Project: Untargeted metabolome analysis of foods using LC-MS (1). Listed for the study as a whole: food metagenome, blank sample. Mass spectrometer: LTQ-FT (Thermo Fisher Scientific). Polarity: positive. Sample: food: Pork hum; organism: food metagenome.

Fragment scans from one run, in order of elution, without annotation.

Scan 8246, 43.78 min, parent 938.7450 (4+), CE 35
mass/charge       RelativeIntensity
-----------------------------------
640.3480          4.4
657.3404          7.1
884.5289          21.5
885.2333          15.4
919.6202          6.2
923.5184          100.0
958.2484          20.5
961.1956          32.6
968.4997          4.3
985.4040          15.5
993.8532          19.9
1003.9522         8.5
1032.9083         49.3
1050.1307         9.2
1050.7466         5.3
1070.5790         34.1
1114.8953         8.6
1170.3010         4.2
1178.9697         5.1
1180.0459         4.8
1384.2103         3.7
1385.0237         4.7
1953.0847         8.9
1959.6339         8.6
1965.1837         5.7
1989.6786         20.9
1992.6464         3.7
1994.1891         13.7

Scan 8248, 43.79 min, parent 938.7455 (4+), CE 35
mass/charge       RelativeIntensity
-----------------------------------
590.2903          3.8
639.2859          4.2
640.3861          4.2
657.4037          5.1
853.5748          3.6
854.4703          3.7
855.2946          3.9
880.5678          4.5
884.7761          39.4
885.7335          4.6
917.5276          5.2
923.5395          100.0
958.3308          15.3
961.2942          24.4
967.5324          5.1
968.6358          6.2
985.5287          14.3
986.4351          4.8
993.6028          21.1
994.4148          13.1
1003.9053         3.6
1032.8987         37.8
1050.5134         9.1
1070.6259         27.7
1114.7771         8.3
1179.0095         5.6
1384.4003         4.2
1917.2489         14.8

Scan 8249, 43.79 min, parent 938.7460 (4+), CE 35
mass/charge       RelativeIntensity
-----------------------------------
640.4073          6.3
657.4838          7.8
854.4202          4.4
855.4969          4.5
872.4671          5.8
884.8589          45.2
885.9069          7.0
918.3049          7.8
923.2196          53.3
923.8309          100.0
958.3306          18.1
961.2982          27.6
968.0712          4.9
968.6888          5.2
985.4826          15.0
986.5549          5.3
993.7943          22.2
994.8201          6.1
998.2219          7.6
1032.9785         65.7
1050.5437         10.4
1070.6931         37.0
1114.6099         5.7
1384.6232         4.9
1905.8595         5.3
1974.5558         12.2
1989.3606         4.6
1992.5433         9.2

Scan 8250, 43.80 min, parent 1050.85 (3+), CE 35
mass/charge       RelativeIntensity
-----------------------------------
726.3856          45.2
827.4175          79.7
828.5135          22.5
940.6495          32.8
954.8015          23.2
957.8501          37.0
963.9485          38.7
966.1062          19.3
1024.1666         15.3
1031.8567         22.4
1032.7996         19.1
1038.5126         17.7
1041.6932         15.6
1096.2102         16.7
1105.3713         40.9
1152.8699         36.1
1161.7745         100.0
1203.2815         30.7
1212.3785         65.9
1241.6802         19.8
1269.8976         38.4
1310.4546         31.2
1319.4668         74.8
1320.3525         14.2
1383.9604         70.6
1440.8313         19.7
1488.5385         15.3
1497.9230         23.6

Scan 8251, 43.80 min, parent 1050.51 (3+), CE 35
mass/charge       RelativeIntensity
-----------------------------------
726.4286          41.8
827.4604          74.2
940.6049          33.1
954.5233          14.7
957.4878          25.2
963.7141          31.9
965.9884          21.7
997.9971          19.1
1032.4242         37.3
1038.2874         17.5
1095.9751         16.4
1105.0504         25.6
1143.7885         23.1
1152.7319         36.0
1161.5970         77.0
1212.0380         53.9
1223.8435         17.4
1241.6294         25.1
1269.5291         22.0
1319.1960         78.1
1322.8676         18.7
1383.7050         61.7
1497.1844         25.7
1921.7662         36.8
1947.5139         24.6
1958.9337         100.0
1965.6555         15.2
1998.5702         18.6

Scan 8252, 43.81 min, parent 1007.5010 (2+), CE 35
mass/charge       RelativeIntensity
-----------------------------------
415.3615          16.3
546.4075          9.3
725.7733          5.2
791.7220          5.0
840.1074          5.9
845.5720          8.7
849.1261          6.9
876.4933          6.1
891.4563          6.8
905.4995          16.1
951.2565          12.5
989.3673          4.9
1105.4954         5.1
1138.6232         6.0
1275.3108         5.1
1331.4984         5.0
1389.2305         6.5
1389.9423         6.1
1468.7693         9.6
1479.6490         9.7
1581.8076         12.0
1582.8112         8.7
1599.7928         100.0
1600.9591         12.2
1689.7889         5.3
1894.5470         5.5
1952.3162         5.6
1976.5665         5.5

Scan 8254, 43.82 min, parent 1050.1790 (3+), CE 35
mass/charge       RelativeIntensity
-----------------------------------
611.3809          17.5
726.3562          43.8
827.4548          79.7
828.5614          20.5
940.5824          32.8
957.7275          20.1
963.7063          24.7
998.0253          17.8
1032.7426         28.7
1038.4592         25.1
1041.5127         17.2
1105.7047         21.4
1152.9047         36.1
1161.8414         100.0
1203.5618         30.7
1212.3848         46.8
1269.9502         26.6
1310.5500         18.3
1319.4091         66.0
1320.3228         17.7
1383.8342         50.4
1384.6272         18.0
1497.5399         35.3
1886.4065         18.9
1917.8492         18.7
1945.8175         19.3
1971.9469         16.9
1986.8387         19.7

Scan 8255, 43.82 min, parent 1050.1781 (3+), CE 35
mass/charge       RelativeIntensity
-----------------------------------
726.4033          40.1
827.4352          52.9
940.5316          43.8
963.6587          25.7
966.0322          24.5
997.8782          24.2
1032.4304         38.8
1038.1642         28.3
1105.0870         59.5
1152.7242         40.1
1161.7228         100.0
1203.4286         40.9
1212.1477         77.1
1218.5811         32.0
1241.5988         41.4
1269.7225         40.8
1319.3231         64.2
1322.9713         28.3
1383.7865         83.7
1440.9523         30.2
1497.5052         32.8
1837.8024         31.4
1912.2538         63.8
1924.2491         60.5
1946.0875         45.0
1963.5334         34.0
1976.6010         30.3
1979.5286         25.1

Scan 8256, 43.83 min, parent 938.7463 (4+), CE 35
mass/charge       RelativeIntensity
-----------------------------------
639.3498          5.0
640.4062          4.0
657.2297          3.7
854.6539          4.0
884.5670          17.9
885.2410          17.1
917.7388          6.8
919.8997          4.2
923.6573          100.0
958.5266          19.2
961.2259          27.0
967.4475          4.1
968.4916          5.9
985.5126          9.6
986.5581          4.6
993.8591          16.4
994.8587          5.0
998.1470          6.2
1000.5840         4.7
1004.1234         4.2
1032.8639         37.2
1033.5686         10.2
1050.3284         7.7
1070.7069         31.8
1114.7809         4.0
1947.7501         7.4
1950.1014         10.8
1992.5045         6.7

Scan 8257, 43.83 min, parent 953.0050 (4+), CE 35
mass/charge       RelativeIntensity
-----------------------------------
601.3173          3.7
697.3903          4.9
714.4383          3.6
853.3673          3.1
884.8753          32.9
912.6774          3.8
923.6216          100.0
929.3992          3.9
983.6068          2.9
993.9443          14.7
998.0237          3.2
1003.7495         4.5
1024.4973         4.2
1025.5886         2.9
1032.8885         39.7
1033.8108         3.8
1042.5103         14.7
1043.5702         5.1
1050.3997         9.2
1051.3228         3.1
1070.5693         25.1
1071.3885         4.1
1114.6089         3.5
1141.5303         4.3
1179.7677         3.6
1384.5897         4.4
1974.3308         7.9
1984.1300         6.1

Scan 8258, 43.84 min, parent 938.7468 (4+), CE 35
mass/charge       RelativeIntensity
-----------------------------------
639.4775          3.1
820.3968          3.0
872.3984          3.3
880.5137          5.6
884.8225          29.9
885.6910          3.0
919.5555          3.0
923.5046          100.0
958.3834          15.0
961.3232          20.9
967.5057          3.5
968.4639          8.2
985.4528          15.1
986.5021          3.0
993.9816          23.4
997.9688          3.7
1003.9600         4.5
1032.8712         41.8
1050.3104         8.4
1070.1136         4.4
1070.7163         17.4
1114.8591         8.6
1178.8339         5.8
1179.8662         4.0
1384.5634         7.3
1878.9144         4.9
1954.2484         15.2
1994.3225         5.0

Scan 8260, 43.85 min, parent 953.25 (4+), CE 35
mass/charge       RelativeIntensity
-----------------------------------
697.3466          5.0
714.3532          3.8
884.7889          28.1
911.3430          2.9
917.5831          3.5
923.4801          100.0
929.5019          5.1
993.8657          21.2
1000.5972         2.8
1004.2245         3.7
1007.8105         4.9
1021.6778         3.3
1024.5372         5.6
1025.5825         4.6
1026.7023         2.8
1032.7939         42.4
1042.4248         13.1
1043.4908         4.3
1050.4083         6.3
1070.5620         28.3
1114.6732         5.8
1170.5679         3.4
1178.9678         3.6
1180.2275         2.8
1384.9130         6.8
1927.0861         8.5
1988.8536         2.9
1994.7050         14.0

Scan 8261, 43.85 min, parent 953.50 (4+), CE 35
mass/charge       RelativeIntensity
-----------------------------------
697.3520          5.1
714.4108          3.7
884.8231          35.1
885.7125          4.4
912.5734          4.9
918.1218          4.5
923.5933          100.0
929.3153          5.1
993.8453          18.2
994.6161          2.8
1003.5410         3.7
1004.2253         6.7
1024.4385         4.4
1025.4817         5.0
1033.0353         49.7
1042.3982         16.2
1043.5316         7.0
1050.2854         8.2
1064.8025         2.8
1070.7587         42.5
1103.5767         3.0
1114.6788         4.1
1115.4484         3.0
1170.4199         3.5
1178.7512         4.0
1179.5742         3.1
1384.9122         3.2
1993.2010         5.4

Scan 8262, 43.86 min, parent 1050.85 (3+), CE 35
mass/charge       RelativeIntensity
-----------------------------------
512.2721          18.4
726.3273          46.9
827.4547          79.6
940.5421          42.1
958.5198          20.5
963.7822          31.3
965.9575          24.5
966.8298          26.6
997.9753          29.2
1032.1862         21.1
1038.4124         23.7
1105.4557         44.2
1152.6536         38.9
1153.4241         18.2
1154.5912         20.4
1161.8204         100.0
1162.6888         19.6
1203.4379         32.2
1212.0619         38.5
1212.7255         39.1
1218.6074         22.9
1241.5840         24.7
1269.8733         36.3
1319.2163         41.2
1320.0825         47.5
1383.8898         74.7
1497.9061         26.4
1927.2566         21.5

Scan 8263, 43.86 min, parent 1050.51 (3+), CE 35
mass/charge       RelativeIntensity
-----------------------------------
611.3159          16.4
726.3761          32.1
827.4966          69.9
940.6198          22.7
954.4401          26.4
958.0740          20.2
963.6746          27.8
966.1687          19.6
998.1019          19.1
1023.5679         18.9
1096.1084         21.9
1105.1572         27.4
1152.5535         20.5
1154.4185         14.5
1161.6252         100.0
1203.2079         16.5
1212.2461         91.6
1241.6689         20.3
1269.5225         15.2
1310.1854         16.2
1319.3241         61.3
1383.6589         56.8
1497.4817         28.5
1898.0963         15.2
1940.3978         26.5
1991.1061         61.1
1992.3407         20.0
1998.2623         39.9

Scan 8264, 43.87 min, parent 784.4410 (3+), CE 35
mass/charge       RelativeIntensity
-----------------------------------
397.2896          4.0
468.3334          3.2
478.2933          4.8
496.4163          9.6
497.3028          3.1
619.7256          3.6
755.4788          2.7
879.9728          3.0
880.6907          2.5
884.3342          5.1
928.5552          69.8
929.3503          100.0
978.0442          18.1
978.6699          18.3
979.3435          5.7
1027.7216         18.8
1028.6337         4.5
1067.2366         2.4
1077.3732         6.8
1078.1870         3.9
1895.5780         4.3
1917.5544         2.6
1928.7371         13.2

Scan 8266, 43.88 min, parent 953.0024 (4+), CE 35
mass/charge       RelativeIntensity
-----------------------------------
639.6101          4.8
697.4161          4.9
780.4611          5.0
884.8032          45.7
885.7909          4.8
912.2950          5.2
923.4141          100.0
924.0357          42.8
929.4742          6.4
993.8406          25.1
998.1125          6.8
1003.8604         9.7
1024.4274         6.8
1025.5724         9.1
1032.9600         73.2
1042.5815         16.1
1050.2021         6.5
1051.0349         5.9
1070.7111         42.7
1103.7598         6.6
1115.2015         5.6
1384.3486         4.7
1385.1433         5.9
1901.9982         6.1
1962.4470         14.3
1965.4640         5.3
1979.4835         9.8
1995.0237         13.3

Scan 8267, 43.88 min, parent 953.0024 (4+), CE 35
mass/charge       RelativeIntensity
-----------------------------------
584.3807          3.5
697.3255          6.3
714.4023          4.4
853.5419          3.3
884.7863          37.7
912.6216          3.5
917.7257          5.7
923.5356          100.0
929.3846          6.9
939.0300          3.2
993.7646          17.9
998.2884          5.8
1003.9138         6.9
1007.6426         2.9
1024.3845         3.3
1025.6321         6.3
1032.8790         48.4
1042.4961         15.7
1043.4635         3.7
1050.1959         9.4
1070.6016         32.2
1103.7512         7.0
1114.9119         6.0
1178.8597         6.9
1179.8413         3.2
1385.3628         3.6
1970.2771         3.3
1974.6578         3.6

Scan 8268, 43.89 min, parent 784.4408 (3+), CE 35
mass/charge       RelativeIntensity
-----------------------------------
298.2266          2.9
369.3077          2.3
397.3243          5.1
478.4836          6.5
496.4024          14.3
619.7654          7.4
637.7353          2.1
652.8367          2.2
755.2269          3.7
819.8836          2.1
928.5969          98.9
929.2144          100.0
978.4191          45.9
979.1855          6.5
1003.5096         3.4
1027.7976         23.5
1028.6752         4.0
1077.3896         7.6
1078.2939         2.6
1954.8312         10.4
1965.0745         9.2
1988.5787         4.9

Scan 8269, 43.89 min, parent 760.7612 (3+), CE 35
mass/charge       RelativeIntensity
-----------------------------------
298.3344          3.5
397.3242          5.5
468.3680          4.1
478.3621          5.3
496.3507          13.3
602.1889          5.0
746.0451          2.5
819.7554          4.7
837.4464          2.6
869.6439          2.6
893.0964          86.2
893.7510          100.0
942.5605          24.3
943.1849          44.0
991.9578          11.5
992.6702          18.5
1003.0276         2.1
1003.7000         6.1
1041.8937         19.2
1042.7531         2.2
1078.5651         2.8
1202.7671         3.8
1917.1852         35.9
1969.1110         3.3
1972.4758         3.4
1979.4861         7.6
1980.9861         2.8
1999.6434         2.2

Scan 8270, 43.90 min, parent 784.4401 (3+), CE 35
mass/charge       RelativeIntensity
-----------------------------------
397.2829          3.6
478.2767          3.8
496.3209          9.4
497.3244          2.2
619.7862          2.5
652.8118          2.4
750.9794          2.4
928.8511          100.0
929.7593          29.2
978.0786          13.6
978.6894          13.5
979.3958          7.9
1003.3254         2.3
1027.8595         16.3
1028.9624         4.9
1077.2139         4.9
1077.9957         4.2
1927.3688         2.9
1950.5481         8.7
1985.1438         6.7
1990.0846         7.1
1992.9486         2.2
1994.5231         15.0
1995.4988         2.7

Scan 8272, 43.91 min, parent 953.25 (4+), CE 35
mass/charge       RelativeIntensity
-----------------------------------
697.3983          4.9
714.4910          4.7
782.3952          3.4
853.5501          3.5
884.7624          36.0
912.5208          4.5
923.4854          100.0
929.6309          4.6
993.9001          17.4
1003.8061         7.8
1021.5781         6.5
1024.4783         6.7
1025.5483         5.4
1026.4899         3.4
1032.8416         62.2
1041.5848         5.0
1042.4827         19.4
1043.5454         4.3
1050.5428         6.4
1070.4502         28.9
1071.1191         11.7
1114.8654         8.2
1141.8055         4.8
1170.2600         4.1
1178.8744         3.9
1384.6460         13.9
1945.3986         15.9
1967.6300         11.1

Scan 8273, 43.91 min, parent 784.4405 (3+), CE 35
mass/charge       RelativeIntensity
-----------------------------------
298.1943          2.3
397.3148          6.1
478.3182          3.8
496.3278          13.0
497.3466          3.4
619.7520          6.7
751.1530          3.0
755.0906          3.1
880.3303          3.1
928.6314          100.0
929.2898          87.7
978.1199          27.2
978.7354          33.0
1003.5215         3.9
1027.8038         22.5
1028.7120         3.0
1067.6580         4.0
1077.3925         9.4
1078.4866         4.6
1939.7714         4.1
1950.3051         4.5
1955.8571         3.9
1959.0970         6.7
1974.3694         8.0
1976.1760         3.2
1977.5341         6.6
1987.2379         4.1
1996.3689         2.9

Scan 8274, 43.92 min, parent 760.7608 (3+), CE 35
mass/charge       RelativeIntensity
-----------------------------------
397.2467          3.1
478.3101          3.0
496.3185          7.6
595.8699          2.1
602.0605          2.4
893.3591          100.0
894.2056          10.2
942.7924          25.6
943.6334          5.7
992.2927          14.9
993.1560          3.8
1003.0821         2.8
1041.8511         8.1
1202.7039         2.5
1979.3563         5.0

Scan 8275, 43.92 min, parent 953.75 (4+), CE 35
mass/charge       RelativeIntensity
-----------------------------------
697.3506          5.4
714.4744          4.4
884.5530          18.1
885.2996          17.2
912.6370          5.3
923.2021          29.4
923.8621          100.0
929.5348          8.1
993.6243          7.9
994.3126          14.3
998.4651          5.2
1004.0330         5.4
1022.0445         5.4
1024.4822         10.0
1025.4524         6.3
1032.8208         40.6
1033.5527         21.8
1042.4562         19.1
1043.5333         4.7
1050.2948         9.7
1051.1404         4.0
1070.2510         5.6
1070.9299         30.1
1114.8976         3.9
1179.3809         4.6
1955.5104         6.6
1979.4714         8.7
1993.6935         7.9

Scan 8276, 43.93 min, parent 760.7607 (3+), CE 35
mass/charge       RelativeIntensity
-----------------------------------
397.3022          3.3
478.3641          2.8
496.3743          7.4
595.8790          3.4
601.9609          2.5
845.0383          2.1
893.2825          100.0
942.7869          27.9
992.3187          22.0
1003.0298         2.1
1041.8019         11.5
1078.6790         2.8
1202.6967         2.2
1891.6796         3.0
1940.0250         3.0
1966.6830         4.0
1971.5182         2.1
1974.3196         6.0
1986.7576         3.8

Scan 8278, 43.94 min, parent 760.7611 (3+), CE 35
mass/charge       RelativeIntensity
-----------------------------------
298.2551          2.1
397.2735          5.9
478.3795          3.0
496.3235          7.3
497.3861          2.2
595.8019          2.1
602.2161          3.1
746.7253          2.0
837.3646          2.4
893.2999          100.0
894.1290          17.6
942.8030          32.8
943.7153          7.0
992.3303          22.2
993.1010          4.5
1003.9455         3.8
1041.8032         8.6
1042.5824         2.0
1078.5427         2.3
1202.5676         2.1
1923.6967         2.1
1943.5046         3.1
1969.2423         13.6
1986.9379         4.3

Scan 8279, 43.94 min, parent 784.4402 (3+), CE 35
mass/charge       RelativeIntensity
-----------------------------------
397.3392          3.2
478.3259          3.3
496.3439          7.6
619.6019          4.1
755.0349          2.6
928.7509          100.0
978.2674          24.9
1027.5449         9.5
1028.1755         4.5
1077.2777         4.9
1971.7806         2.0
1976.7743         8.3
1983.7587         6.5

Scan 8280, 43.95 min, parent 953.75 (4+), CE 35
mass/charge       RelativeIntensity
-----------------------------------
714.3432          6.3
884.8644          57.5
885.7244          13.0
923.3904          100.0
924.0480          93.3
929.5289          10.4
993.8484          30.7
994.6956          13.3
997.7812          5.6
998.5140          5.4
1004.5085         7.5
1024.4763         7.3
1025.4911         9.7
1027.5087         8.2
1032.7968         59.8
1033.5958         35.9
1042.4648         25.0
1043.4961         9.8
1050.4214         14.2
1070.4357         21.9
1071.0520         34.5
1103.8574         6.0
1114.9299         9.5
1178.9950         10.8
1384.5233         10.5
1921.9611         16.0
1960.3073         18.4
1991.9310         7.3

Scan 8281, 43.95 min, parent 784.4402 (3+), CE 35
mass/charge       RelativeIntensity
-----------------------------------
397.2399          3.6
478.4396          4.2
496.3003          9.6
619.8150          3.2
755.2354          2.8
880.4344          2.2
928.9277          100.0
929.8295          24.5
978.3167          22.3
979.0035          10.3
979.7558          3.4
1027.8059         13.4
1028.6462         5.7
1077.3492         6.9
1078.4792         3.2
1917.2538         2.9
1986.1781         3.3
1994.8368         3.7
